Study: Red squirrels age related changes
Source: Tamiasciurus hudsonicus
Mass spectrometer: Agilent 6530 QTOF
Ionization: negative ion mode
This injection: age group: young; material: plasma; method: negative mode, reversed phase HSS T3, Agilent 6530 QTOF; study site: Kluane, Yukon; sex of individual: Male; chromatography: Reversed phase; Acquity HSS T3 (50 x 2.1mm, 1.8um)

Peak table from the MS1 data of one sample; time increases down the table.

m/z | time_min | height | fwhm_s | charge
869.534 | 22.77 | 1.7e3 | 18 | -
672.424 | 22.77 | 1.6e3 | 4 | -
768.457 | 22.77 | 1.6e3 | 4 | 1
965.614 | 22.77 | 1.5e3 | 3 | -
792.482 | 22.77 | 1.4e3 | 9 | -
441.295 | 22.77 | 1.3e3 | 4 | -
730.429 | 22.78 | 3.1e3 | 6 | -
394.181 | 22.78 | 2.1e3 | 5 | -
832.500 | 22.78 | 1.6e3 | 2 | 1
694.429 | 22.79 | 7.7e3 | 4 | 1
752.452 | 22.79 | 2.5e3 | 5 | -
778.483 | 22.79 | 2.3e3 | 4 | -
753.446 | 22.79 | 1.3e3 | 5 | -
427.165 | 22.79 | 5.7e3 | 5 | 1
906.545 | 22.79 | 4.9e3 | 10 | 1
880.539 | 22.79 | 3.0e3 | 8 | -
780.470 | 22.79 | 2.2e3 | 6 | 1
930.540 | 22.79 | 1.9e3 | 8 | 1
682.406 | 22.79 | 1.5e3 | 5 | -
840.505 | 22.79 | 1.5e3 | 11 | -
408.161 | 22.80 | 4.4e3 | 5 | -
940.539 | 22.80 | 4.3e3 | 12 | 1
903.550 | 22.80 | 2.2e3 | 9 | -
580.363 | 22.80 | 2.1e3 | 4 | -
335.222 | 22.80 | 2.0e3 | 3 | -
889.537 | 22.80 | 1.9e3 | 9 | -
750.450 | 22.80 | 1.9e3 | 6 | -
824.492 | 22.80 | 1.4e3 | 4 | -
959.559 | 22.80 | 1.3e3 | 3 | -
708.424 | 22.81 | 7.4e3 | 5 | 1
922.547 | 22.81 | 4.6e3 | 7 | 1
860.518 | 22.81 | 3.2e3 | 6 | -
674.419 | 22.81 | 3.1e3 | 4 | 1
744.445 | 22.81 | 2.7e3 | 7 | -
788.492 | 22.81 | 2.3e3 | 6 | -
899.549 | 22.81 | 2.3e3 | 5 | -
966.561 | 22.81 | 2.3e3 | 7 | 1
905.554 | 22.81 | 2.1e3 | 6 | -
915.547 | 22.81 | 1.8e3 | 14 | -
706.435 | 22.81 | 1.8e3 | 5 | 1
